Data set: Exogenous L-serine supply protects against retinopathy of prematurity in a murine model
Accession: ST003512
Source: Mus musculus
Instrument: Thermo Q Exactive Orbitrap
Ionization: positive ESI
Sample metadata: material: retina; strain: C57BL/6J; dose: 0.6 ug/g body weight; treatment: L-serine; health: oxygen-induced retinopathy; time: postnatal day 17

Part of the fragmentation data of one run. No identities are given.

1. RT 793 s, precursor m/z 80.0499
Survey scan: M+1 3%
(53.0031,0.50)
(57.1686,0.31)
(61.2315,0.33)
(61.6274,0.46)
(61.7609,0.42)
(62.7046,0.35)
(62.7304,0.39)
(63.5315,0.42)
(66.8580,0.43)
(69.8959,0.41)
(75.3414,0.30)
(78.3591,0.68)
(80.0502,1.00)

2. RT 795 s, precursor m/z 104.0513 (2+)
(63.5310,0.02)
(68.0501,0.05)
(69.0341,0.58)
(86.0605,0.27)
(87.0445,1.00)

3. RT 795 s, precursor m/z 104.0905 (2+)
(68.0503,0.04)
(69.0341,0.61)
(78.3589,0.02)
(86.0605,0.28)
(87.0445,1.00)

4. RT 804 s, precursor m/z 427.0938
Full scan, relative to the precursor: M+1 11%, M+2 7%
(60.9680,0.17)
(62.0925,0.10)
(69.8927,0.16)
(133.9913,0.11)
(134.0024,0.12)
(177.0317,0.13)
(195.8938,0.10)
(210.7636,1.00)
(298.0518,0.24)
(302.9343,0.15)
(427.0928,0.18)

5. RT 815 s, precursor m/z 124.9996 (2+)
(56.7514,0.12)
(58.9276,0.11)
(62.2121,0.23)
(62.7065,0.15)
(63.6701,0.15)
(64.5171,0.20)
(67.6909,0.11)
(69.8664,0.13)
(78.3600,0.16)
(84.6813,0.12)
(98.9845,1.00)
(100.6505,0.13)
(118.7511,0.11)
(124.9997,0.56)
(126.9391,0.12)
(133.9283,0.11)
(134.0030,0.12)
(134.0626,0.13)

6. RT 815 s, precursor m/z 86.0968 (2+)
(56.0503,0.06)
(58.0660,0.02)
(63.8104,0.02)
(68.0501,0.06)
(69.0341,1.00)
(71.0735,0.22)
(78.3581,0.03)
(83.7922,0.03)
(86.0969,0.14)
(88.4590,0.03)

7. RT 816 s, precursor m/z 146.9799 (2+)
(50.9803,0.47)
(53.3854,0.51)
(57.7076,0.50)
(59.5534,0.55)
(60.4477,0.67)
(60.7723,0.56)
(61.8931,0.59)
(62.2115,0.72)
(62.5690,0.46)
(63.1150,0.46)
(63.5320,0.49)
(64.9280,0.81)
(69.0344,0.65)
(84.6783,0.81)
(87.9436,0.59)
(100.6520,0.60)
(123.9643,1.00)
(160.0043,0.46)

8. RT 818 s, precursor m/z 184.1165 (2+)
(56.0501,0.07)
(58.0657,0.07)
(60.0814,0.29)
(61.4946,0.03)
(62.2126,0.02)
(63.4002,0.02)
(71.0735,0.26)
(78.3560,0.02)
(84.6793,0.02)
(86.0969,1.00)
(87.9444,0.02)
(88.4576,0.03)
(98.9845,0.36)
(104.1073,0.05)
(124.9998,0.51)
(133.9980,0.02)

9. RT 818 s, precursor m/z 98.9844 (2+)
(56.8691,0.14)
(60.8382,0.18)
(62.0913,0.20)
(62.2123,0.25)
(62.5683,0.22)
(63.0489,0.14)
(69.8925,0.24)
(78.3573,0.34)
(84.6768,0.28)
(86.9123,0.14)
(88.4587,0.23)
(98.9845,1.00)
(100.6467,0.26)
(101.7972,0.15)
(112.5313,0.17)
(115.5387,0.24)

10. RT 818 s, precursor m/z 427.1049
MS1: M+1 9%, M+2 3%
(64.9476,0.13)
(69.8942,0.27)
(154.1336,0.13)
(204.1076,0.12)
(210.7602,1.00)
(210.7845,0.36)
(244.0396,0.25)
(302.9770,0.25)
(427.1027,0.34)

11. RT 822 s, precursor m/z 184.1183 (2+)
(56.0502,0.06)
(58.0658,0.03)
(60.0814,0.30)
(60.7066,0.02)
(62.2113,0.03)
(62.5688,0.03)
(63.3931,0.02)
(71.0735,0.31)
(78.3571,0.03)
(86.0969,1.00)
(88.4592,0.02)
(98.9844,0.42)
(104.1073,0.04)
(124.9999,0.50)
(157.2603,0.03)

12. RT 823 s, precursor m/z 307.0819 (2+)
(56.0501,0.12)
(61.2314,0.14)
(62.2126,0.12)
(62.2971,0.14)
(62.8421,0.20)
(69.8945,0.13)
(76.0220,0.14)
(76.0399,0.18)
(78.3575,0.16)
(84.0447,1.00)
(84.6779,0.13)
(100.6477,0.13)
(130.0499,0.52)
(134.0000,0.11)
(231.0431,0.18)
(243.0425,0.12)
(355.0744,0.15)
(462.1588,0.17)

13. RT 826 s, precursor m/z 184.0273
(56.0501,0.07)
(58.0659,0.03)
(60.0814,0.31)
(71.0735,0.30)
(86.0969,1.00)
(98.9845,0.43)
(104.1072,0.05)
(124.9998,0.50)

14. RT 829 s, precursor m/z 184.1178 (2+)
(56.0501,0.06)
(58.0658,0.04)
(60.0814,0.30)
(71.0735,0.29)
(86.0969,1.00)
(98.9845,0.41)
(104.1072,0.04)
(124.9998,0.50)

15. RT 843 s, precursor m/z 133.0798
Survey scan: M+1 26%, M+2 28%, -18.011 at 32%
(55.1400,0.44)
(55.7388,0.40)
(56.5172,0.45)
(60.9662,0.55)
(61.3630,0.45)
(62.1633,0.63)
(62.2131,0.63)
(64.2359,0.45)
(69.8953,0.47)
(78.3283,0.58)
(78.3586,1.00)
(81.7238,0.49)
(88.1722,0.47)
(88.4578,0.50)
(95.9299,0.41)
(100.6507,0.47)

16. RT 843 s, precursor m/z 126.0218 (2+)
(59.3648,0.87)
(59.6824,0.60)
(61.2301,0.82)
(61.3625,0.73)
(62.2137,0.88)
(62.5685,0.81)
(62.7295,0.64)
(63.1162,0.76)
(65.6731,0.72)
(68.0773,0.69)
(68.3867,0.65)
(78.3583,0.71)
(84.6768,1.00)
(88.4574,0.67)
(88.4626,0.64)
(99.9217,0.53)
(133.9979,0.68)

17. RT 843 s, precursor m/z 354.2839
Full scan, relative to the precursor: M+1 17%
(59.0518,0.78)
(69.8943,1.00)
(71.0188,0.71)
(101.0318,0.70)

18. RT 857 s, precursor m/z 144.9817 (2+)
(60.4469,0.21)
(60.7060,0.18)
(61.0988,0.25)
(61.3607,0.18)
(61.8944,0.29)
(62.2122,0.19)
(62.7040,0.18)
(62.9296,1.00)
(63.3933,0.23)
(69.8643,0.18)
(69.8909,0.20)
(78.3563,0.24)
(84.0025,0.22)
(84.6426,0.17)
(84.6787,0.30)
(88.4580,0.20)
(100.6471,0.24)
(121.9664,0.98)

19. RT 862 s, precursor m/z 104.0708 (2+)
(53.3839,0.20)
(60.0812,0.44)
(60.4482,0.30)
(61.9609,0.20)
(62.2125,0.35)
(62.2976,0.22)
(62.9296,0.56)
(63.1173,0.26)
(64.3757,0.20)
(69.0340,0.48)
(69.8925,0.34)
(74.3442,0.21)
(78.3277,0.24)
(78.3582,0.25)
(84.6808,0.27)
(87.0443,1.00)
(88.4554,0.24)
(115.5360,0.20)

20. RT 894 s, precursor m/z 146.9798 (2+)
(62.2137,0.63)
(62.2971,0.30)
(62.5679,0.34)
(62.7271,0.31)
(63.8106,0.41)
(64.9279,0.91)
(67.6150,0.37)
(69.0341,1.00)
(69.8671,0.35)
(69.8917,0.51)
(78.3574,0.50)
(82.3321,0.32)
(84.6783,0.38)
(87.4926,0.32)
(88.4549,0.42)
(123.9637,0.78)
(133.9979,0.36)
(157.2530,0.39)

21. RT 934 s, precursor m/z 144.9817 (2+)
(61.0993,0.17)
(61.2288,0.32)
(61.3624,0.18)
(62.0950,0.17)
(62.2124,0.17)
(62.9296,1.00)
(63.5305,0.19)
(63.8117,0.19)
(64.8033,0.17)
(78.3564,0.25)
(80.5172,0.20)
(84.6805,0.31)
(88.4584,0.19)
(91.6865,0.25)
(115.5408,0.17)
(121.9662,0.92)
(147.3965,0.18)
(149.2517,0.17)

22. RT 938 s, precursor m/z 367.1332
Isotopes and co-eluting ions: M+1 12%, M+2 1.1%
(59.9995,0.43)
(103.0154,0.45)
(133.9984,0.48)
(207.0022,0.51)
(214.9930,0.86)
(215.0172,1.00)
(304.3370,0.47)

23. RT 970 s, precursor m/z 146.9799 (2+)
(61.2291,0.32)
(62.1634,0.40)
(62.2147,0.35)
(62.2180,0.33)
(63.8111,0.29)
(64.9280,1.00)
(67.9803,0.26)
(69.0341,0.34)
(69.8936,0.31)
(78.3276,0.26)
(84.5318,0.28)
(84.6851,0.34)
(88.4591,0.43)
(89.7861,0.26)
(91.6880,0.28)
(115.5364,0.26)
(123.9646,0.66)
(162.5340,0.28)

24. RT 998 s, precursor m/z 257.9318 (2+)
(59.4277,0.27)
(61.1986,0.19)
(61.6282,0.29)
(62.1607,0.24)
(62.2159,0.35)
(63.1154,0.32)
(64.8030,0.25)
(69.0111,0.24)
(69.8948,0.30)
(78.3582,0.19)
(79.5358,0.19)
(100.6479,0.25)
(118.5354,0.24)
(120.9475,0.21)
(133.9998,0.34)
(213.1374,1.00)
(215.5367,0.20)
(226.4605,0.21)

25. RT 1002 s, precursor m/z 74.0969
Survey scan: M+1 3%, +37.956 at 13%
(55.6193,0.04)
(59.0513,0.05)
(60.0612,0.05)
(62.1628,0.04)
(62.2151,0.06)
(65.5252,0.04)
(68.5431,0.04)
(69.8937,0.04)
(74.0970,1.00)

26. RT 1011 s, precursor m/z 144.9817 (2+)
(59.4274,0.17)
(60.1889,0.14)
(60.4472,0.15)
(61.8927,0.14)
(62.2153,0.20)
(62.7289,0.16)
(62.9296,1.00)
(63.5328,0.18)
(69.8918,0.25)
(78.3559,0.25)
(84.6836,0.20)
(88.1810,0.16)
(91.2057,0.16)
(99.9902,0.14)
(121.9660,0.97)
(133.9960,0.19)
(144.9804,0.16)
(157.2583,0.17)

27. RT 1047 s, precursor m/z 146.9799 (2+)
(58.4333,0.30)
(59.8064,0.31)
(59.9359,0.37)
(61.4955,0.49)
(61.6148,0.35)
(61.8955,0.33)
(62.5686,0.38)
(64.9278,1.00)
(69.0341,0.66)
(69.8927,0.45)
(78.3598,0.48)
(84.6812,0.33)
(88.4581,0.42)
(91.6893,0.33)
(100.6488,0.33)
(104.4657,0.36)
(123.9642,0.82)
(133.9982,0.39)

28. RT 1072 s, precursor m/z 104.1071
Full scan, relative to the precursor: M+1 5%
(58.0659,0.13)
(59.0736,0.03)
(60.0814,0.74)
(61.0856,0.02)
(62.9296,0.07)
(64.0934,0.02)
(65.0904,0.02)
(69.0570,0.02)
(69.8940,0.02)
(69.9206,0.02)
(104.1072,1.00)

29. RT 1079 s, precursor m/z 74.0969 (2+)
(51.9096,0.02)
(57.0455,0.16)
(60.4493,0.03)
(60.5775,0.03)
(62.2176,0.04)
(62.7090,0.03)
(62.7300,0.03)
(64.4448,0.02)
(64.8040,0.03)
(69.0113,0.03)
(69.8688,0.03)
(74.0970,1.00)
(78.3285,0.02)
(78.3587,0.04)
(84.6849,0.04)
(86.1604,0.03)
(88.4598,0.03)
(92.6581,0.03)

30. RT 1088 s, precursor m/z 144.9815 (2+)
(59.6806,0.16)
(60.9678,0.18)
(61.4951,0.13)
(62.7064,0.17)
(62.9297,1.00)
(63.9527,0.13)
(68.4639,0.15)
(69.8913,0.21)
(74.8239,0.13)
(78.3262,0.13)
(78.3564,0.16)
(79.3456,0.13)
(84.6834,0.18)
(97.0931,0.13)
(115.5409,0.16)
(121.9662,0.88)
(133.9910,0.16)
(137.0095,0.15)
